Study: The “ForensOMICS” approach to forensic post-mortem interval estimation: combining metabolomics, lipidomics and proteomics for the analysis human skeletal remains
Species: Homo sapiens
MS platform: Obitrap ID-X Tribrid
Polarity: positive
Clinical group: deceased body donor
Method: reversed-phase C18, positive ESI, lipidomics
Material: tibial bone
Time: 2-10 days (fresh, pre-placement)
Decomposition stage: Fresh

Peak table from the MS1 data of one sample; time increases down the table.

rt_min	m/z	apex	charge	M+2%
1.65	742.390	7.3e5	-	-
1.65	453.284	7.2e5	-	-
1.65	637.369	7.2e5	-	-
1.65	550.299	7.0e5	-	-
1.65	572.319	6.9e5	-	-
1.65	517.276	6.9e5	-	-
1.65	578.374	6.7e5	-	-
1.65	455.263	6.7e5	-	-
1.65	552.279	6.6e5	-	-
1.65	539.303	6.6e5	-	-
1.65	511.289	6.5e5	-	-
1.65	545.272	6.4e5	-	-
1.65	702.357	6.4e5	-	-
1.65	629.338	6.4e5	-	-
1.65	704.372	6.3e5	-	-
1.65	465.247	6.1e5	-	-
1.65	675.348	6.1e5	-	-
1.65	497.273	6.0e5	-	-
1.65	694.392	6.0e5	-	-
1.65	617.305	5.9e5	-	-
1.65	645.335	5.6e5	-	-
1.65	631.320	5.6e5	-	-
1.65	531.255	5.6e5	-	-
1.65	671.352	5.5e5	-	-
1.65	532.287	5.5e5	-	-
1.66	446.298	2.1e6	-	-
1.66	569.297	1.9e6	1	-
1.66	371.229	1.8e6	-	-
1.66	490.324	1.7e6	1	-
1.66	489.245	1.3e6	-	-
1.66	534.350	1.3e6	-	-
1.66	376.197	8.5e5	-	-
1.66	517.240	8.4e5	-	-
1.66	392.193	7.8e5	-	-
1.66	544.287	7.4e5	-	-
1.66	503.262	7.3e5	-	-
1.66	418.208	7.0e5	-	-
1.66	614.327	6.7e5	-	-
1.66	475.230	6.4e5	-	-
1.66	548.283	6.3e5	-	-
1.66	659.351	6.2e5	-	-
1.66	574.297	6.0e5	-	-
1.66	552.315	6.0e5	-	-
1.66	522.305	5.9e5	-	-
1.66	491.262	5.8e5	-	-
1.66	410.241	5.7e5	-	-
1.66	404.192	5.7e5	-	-
1.66	495.294	5.5e5	-	-
1.66	518.273	5.4e5	-	-
1.67	477.246	8.5e5	-	-
1.67	447.235	8.4e5	-	-
1.67	475.266	8.2e5	-	-
1.67	479.262	5.6e5	-	-
1.68	402.271	2.4e6	1	-
1.68	358.245	2.1e6	-	-
1.68	393.193	1.9e6	-	-
1.68	396.226	7.9e5	-	-
1.68	412.221	6.8e5	-	-
1.68	363.165	6.6e5	-	-
1.68	406.208	6.1e5	-	-
1.68	504.340	6.1e5	-	-
1.68	446.203	5.9e5	-	-
1.68	389.181	5.8e5	-	-
1.68	370.210	5.7e5	-	-
1.68	377.181	5.4e5	-	-
1.69	367.199	8.0e5	-	-
1.69	398.241	6.9e5	-	-
1.69	378.214	6.1e5	-	-
1.69	361.186	5.9e5	-	-
1.70	424.221	1.2e6	-	-
1.70	383.194	6.0e5	-	-
1.71	388.238	2.3e6	1	-
1.72	437.219	2.2e6	-	-
1.72	433.267	1.3e6	-	-
1.72	363.202	1.2e6	-	-
1.72	416.287	9.0e5	-	-
1.72	460.314	7.9e5	-	-
1.72	397.227	6.3e5	-	-
1.72	419.192	5.9e5	-	-
1.72	667.416	5.4e5	2	-
1.73	574.381	1.8e6	1	-
1.73	353.200	1.3e6	1	56
1.73	557.349	1.2e6	2	-
1.73	601.376	1.1e6	2	-
1.73	372.261	1.1e6	-	-
1.73	403.232	1.0e6	-	-
1.73	623.389	9.7e5	2	-
1.73	618.407	7.4e5	-	-
1.73	645.403	7.2e5	2	-
1.73	507.258	6.9e5	-	-
1.73	416.269	5.8e5	-	-
1.73	353.220	5.7e5	-	-
1.74	513.323	1.2e6	2	-
1.74	535.337	1.2e6	2	-
1.74	463.231	8.5e5	-	-
1.74	419.207	5.3e5	-	-
1.75	579.363	1.1e6	2	-
1.76	469.297	9.0e5	2	-
1.77	920.559	1.2e6	1	-
1.77	399.280	1.1e6	-	-
1.77	491.310	1.1e6	2	-
1.77	964.586	8.2e5	1	-
1.77	1008.612	5.8e5	-	-
1.77	719.447	5.6e5	2	-
1.78	832.507	1.8e6	1	-
1.78	788.481	1.6e6	1	17
1.78	876.533	1.4e6	1	20
1.78	653.407	1.0e6	1	-
1.78	675.421	8.1e5	-	-
1.78	697.433	6.9e5	2	-
1.82	587.368	1.6e6	2	-
1.82	565.856	1.3e6	-	-
1.82	700.429	1.2e6	-	-
1.82	631.394	1.2e6	2	-
1.82	653.909	9.1e5	-	-
1.82	612.376	6.4e5	-	-
1.82	443.235	5.7e5	-	-
1.83	548.329	1.9e6	1	11
1.83	609.381	1.3e6	2	-
1.83	656.402	9.3e5	1	-
1.84	543.342	1.6e6	1	-
1.84	744.455	1.4e6	1	-
1.84	636.382	7.7e5	1	-
1.84	1112.674	5.8e5	1	-
1.85	565.355	1.5e6	1	-
1.85	521.830	7.8e5	-	-
1.85	1068.648	7.2e5	1	-
1.86	504.304	2.0e6	1	-
1.86	592.356	1.3e6	1	-
1.86	1024.622	1.0e6	1	28
1.86	822.577	9.1e5	-	-
1.86	675.922	7.4e5	-	-
1.86	701.432	5.8e5	-	-
1.88	521.329	1.4e6	1	-
1.88	543.843	1.1e6	-	-
1.88	510.035	6.2e5	-	-
1.88	471.342	5.7e5	-	-
1.90	499.316	1.1e6	2	-
1.90	683.425	6.2e5	2	-
1.90	409.258	6.1e5	-	-
1.91	892.543	2.5e6	1	18
1.91	734.526	2.4e6	1	-
1.91	936.569	1.7e6	1	20
1.91	778.552	1.7e6	1	-
1.91	460.277	1.5e6	1	-
1.91	980.596	1.2e6	1	25
1.91	691.504	9.2e5	-	-
1.91	880.619	8.9e5	-	-
1.91	661.413	7.7e5	2	-
1.91	866.604	6.2e5	-	-
1.91	924.645	5.7e5	1	-
1.92	617.386	1.1e6	2	-
1.92	639.399	9.4e5	2	-
1.92	416.251	8.3e5	-	-
1.92	358.369	8.1e5	-	-
1.92	444.283	7.3e5	-	-
1.96	468.391	2.2e6	1	-
1.96	452.396	1.2e6	-	-
1.96	408.370	1.2e6	1	-
1.96	573.359	1.2e6	2	-
1.96	749.545	1.2e6	-	-
1.96	595.373	1.1e6	2	-
1.96	496.422	9.7e5	-	-
1.96	356.281	6.2e5	-	-
1.97	1128.684	7.7e5	1	-
1.97	728.590	6.3e5	-	-
1.98	538.351	9.8e5	-	-
1.98	546.375	7.1e5	2	-
1.99	672.412	2.3e6	1	-
1.99	836.592	2.1e6	1	-
1.99	358.296	1.7e6	1	-
1.99	1040.632	1.6e6	1	28
1.99	901.626	1.4e6	-	-
1.99	478.323	1.3e6	1	-
1.99	1084.658	1.1e6	1	-
1.99	923.640	1.1e6	-	-
1.99	772.616	1.0e6	-	-
1.99	353.270	1.0e6	-	-
1.99	551.347	9.6e5	2	-
1.99	775.486	8.3e5	2	-
1.99	628.500	7.3e5	-	-
1.99	557.446	6.8e5	-	-
1.99	529.334	6.8e5	2	-
1.99	665.922	6.7e5	-	-
1.99	596.378	6.0e5	-	-
1.99	395.364	5.9e5	-	-
1.99	731.460	5.8e5	-	-
1.99	1141.824	5.7e5	-	-
1.99	968.167	5.6e5	-	-
1.99	931.637	5.6e5	-	-
1.99	378.360	5.5e5	-	-
1.99	519.352	5.5e5	-	-
1.99	1172.711	5.4e5	1	-
2.01	996.606	2.0e6	1	-
2.01	628.386	9.9e5	1	-
2.01	502.349	9.3e5	1	-
2.01	1169.856	9.2e5	1	-
2.01	524.362	7.0e5	2	-
2.01	986.664	6.4e5	1	-
2.01	627.104	5.6e5	-	-
2.02	418.354	5.7e5	-	-
2.02	391.247	6.1e5	-	-
2.03	952.580	1.7e6	1	20
2.03	942.637	9.2e5	-	-
2.03	414.323	9.1e5	1	-
2.04	908.553	1.4e6	1	-
2.04	898.611	1.0e6	-	-
2.04	422.386	7.2e5	1	-
2.04	480.336	5.9e5	2	-
2.06	426.344	2.1e6	1	-
2.06	854.585	1.5e6	1	-
2.06	864.527	1.1e6	-	-
2.06	466.412	6.6e5	1	-
2.10	382.318	1.1e6	-	-
2.10	705.014	8.7e5	-	-
2.10	607.765	7.5e5	-	-
2.10	493.986	5.7e5	-	-
2.10	538.012	5.7e5	-	-
2.10	865.530	5.6e5	1	-
2.10	554.395	5.5e5	-	-
2.11	459.490	2.4e6	1	-
2.11	820.502	1.5e6	1	-
2.11	393.263	8.9e5	-	-
2.11	416.339	8.6e5	1	-
2.11	395.278	8.0e5	1	-
2.11	861.672	6.6e5	-	-
2.11	372.313	5.9e5	-	-
2.14	468.310	1.9e6	1	-
2.14	360.341	1.6e6	1	37
2.14	880.116	1.5e6	-	-
2.14	776.476	1.2e6	1	-
2.14	529.415	8.7e5	-	-
2.14	542.428	8.2e5	-	-
2.14	532.386	7.3e5	-	-
2.14	793.066	6.6e5	-	-
2.14	378.251	6.6e5	-	-
2.14	584.475	6.2e5	-	-
2.14	576.412	6.1e5	-	-
2.14	905.698	6.0e5	-	-
2.14	488.360	5.9e5	1	-
2.14	614.449	5.9e5	-	-
2.14	366.323	5.8e5	-	-
2.14	399.180	5.7e5	-	-
2.14	630.480	5.4e5	1	-
2.14	621.395	5.3e5	-	-
2.15	371.329	8.0e5	1	-
2.15	732.450	7.5e5	1	-
2.16	1036.774	1.6e6	1	-
2.16	992.747	1.4e6	1	-
2.17	1124.826	1.4e6	-	-
2.17	1080.800	1.4e6	-	-
2.17	1168.853	1.4e6	1	-
2.17	544.341	1.1e6	1	-
2.17	1096.795	1.0e6	1	-
2.17	1052.768	9.4e5	1	16
2.17	1008.742	8.9e5	1	-
2.17	964.716	8.5e5	-	-
2.17	920.690	8.5e5	-	-
2.17	949.725	8.2e5	-	-
2.17	1140.821	7.9e5	-	-
2.17	924.142	7.1e5	-	-
2.17	683.436	6.7e5	-	-
2.17	945.654	6.2e5	-	-
2.17	864.627	6.1e5	-	-
2.18	396.334	1.5e6	1	63
2.18	498.402	7.8e5	1	-
2.18	380.339	6.9e5	-	-
2.18	820.601	7.2e5	-	-
2.18	570.422	5.7e5	-	-
2.19	590.428	2.4e6	1	-
2.19	776.575	9.5e5	-	-
2.19	454.376	6.7e5	1	-
2.19	526.396	5.5e5	-	-
2.20	424.344	8.8e5	1	-
2.20	483.378	8.6e5	-	-
2.20	448.292	7.0e5	1	-
2.26	546.401	1.8e6	1	-
2.26	687.727	1.7e6	1	32
2.26	732.548	1.0e6	1	-
2.26	765.743	6.3e5	1	-
2.27	688.522	1.6e6	1	-
2.27	641.779	6.7e5	3	-
2.29	502.376	1.5e6	1	16
2.29	752.448	9.3e5	-	-
2.29	395.278	8.2e5	-	-
2.29	709.423	6.7e5	1	-
2.30	644.496	2.0e6	-	-
2.32	458.349	8.7e5	1	-
2.33	600.469	2.3e6	1	-
2.33	708.422	1.6e6	-	-
2.33	887.611	1.2e6	2	-
2.33	612.428	8.6e5	-	-
2.33	627.103	7.4e5	3	-
2.33	909.624	7.3e5	2	-
2.33	834.617	6.9e5	-	-
2.33	645.499	6.4e5	-	-
2.33	932.139	5.6e5	2	-
2.33	613.097	5.3e5	-	-
2.34	502.318	1.9e6	1	-
2.34	508.190	1.2e6	1	26
2.34	597.753	1.1e6	3	-
2.34	507.273	8.0e5	1	-
2.34	463.132	7.6e5	1	-
2.36	371.103	5.3e5	-	-
2.36	865.597	1.6e6	2	-
2.36	1080.800	1.6e6	-	-
2.36	583.077	1.5e6	3	-
2.36	612.762	9.3e5	-	-
2.38	568.402	1.4e6	3	-
2.38	554.394	8.7e5	-	-
2.38	557.446	7.6e5	-	-
2.42	665.422	9.2e5	-	-
2.42	399.360	8.2e5	-	-
2.42	478.331	7.5e5	1	-
2.42	569.070	7.2e5	-	-
2.42	567.029	6.1e5	-	-
2.43	556.443	2.4e6	-	-
2.43	843.585	2.4e6	2	-
2.43	814.577	2.2e6	-	-
2.43	1036.773	2.1e6	1	-
2.43	1080.799	2.1e6	1	-
2.43	992.747	2.0e6	1	-
2.43	1168.851	2.0e6	1	-
2.43	746.564	1.9e6	-	-
2.43	904.694	1.8e6	1	18
2.43	948.721	1.8e6	1	-
2.43	1124.825	1.8e6	1	-
2.43	879.613	1.7e6	2	-
2.43	901.626	1.6e6	2	-
2.43	524.710	1.5e6	3	-
2.43	553.726	1.5e6	3	-
2.43	539.051	1.5e6	3	-
2.43	1052.767	1.4e6	-	-
2.43	1096.795	1.3e6	1	-
2.43	964.715	1.2e6	1	-
2.43	790.590	1.2e6	-	-
2.43	1140.820	1.2e6	1	-
2.43	876.662	1.2e6	-	-
2.43	772.616	1.1e6	-	-
2.43	788.611	1.1e6	-	-
2.43	509.700	1.0e6	3	-
2.43	858.603	1.0e6	-	-
2.43	832.637	9.9e5	-	-
2.43	749.040	9.9e5	2	-
2.43	991.674	9.6e5	1	-
2.43	1184.845	9.6e5	-	-
2.43	581.298	9.2e5	-	-
2.43	923.639	8.8e5	-	-
2.43	540.448	8.6e5	-	-
2.43	945.654	8.4e5	2	-
2.43	549.064	8.3e5	-	-
2.43	628.501	8.3e5	-	-
2.43	793.066	8.2e5	-	-
2.43	520.331	7.5e5	-	-
2.43	510.438	6.9e5	-	-
2.43	466.412	6.6e5	-	-
2.43	861.671	6.5e5	-	-
2.43	376.320	6.5e5	-	-
2.43	1017.690	6.4e5	-	-
2.43	709.447	6.3e5	2	-
2.43	422.386	6.2e5	-	-
2.43	753.474	6.2e5	2	-
2.43	931.638	6.1e5	-	-
2.43	968.668	6.0e5	-	-
2.43	817.646	6.0e5	-	-
2.43	815.079	6.0e5	-	-
2.43	775.487	5.8e5	2	-
2.43	464.360	5.5e5	-	-
2.43	921.692	5.4e5	-	-
2.43	797.499	5.3e5	2	-
2.47	454.294	6.2e5	-	-
2.48	402.359	1.1e6	1	-
2.48	352.322	1.0e6	1	-
2.48	735.024	9.7e5	-	-
2.48	548.372	7.6e5	1	-
2.52	478.354	1.7e6	1	-
2.52	424.365	1.5e6	1	-
2.52	1124.825	1.3e6	1	-
2.52	1080.799	1.3e6	-	-
2.52	1168.851	1.0e6	-	-
2.52	560.347	9.2e5	1	-
2.52	571.462	8.9e5	-	-
2.52	452.396	8.6e5	-	-
2.52	650.441	7.3e5	-	-
2.52	480.310	7.2e5	1	-
2.52	905.698	6.5e5	-	-
2.52	360.364	6.3e5	-	-
2.56	380.339	5.7e5	-	-
2.57	516.322	1.3e6	1	-
2.57	448.365	8.4e5	1	-
2.57	680.475	6.9e5	-	-
2.57	417.302	6.6e5	-	-
2.57	408.370	6.4e5	-	-
2.57	363.312	6.3e5	1	-
2.58	420.333	7.2e5	1	-
2.60	665.798	8.5e5	3	-
2.62	582.208	2.2e6	-	-
2.62	583.209	1.4e6	1	-
2.62	554.177	1.3e6	-	-
2.62	555.178	8.1e5	1	-
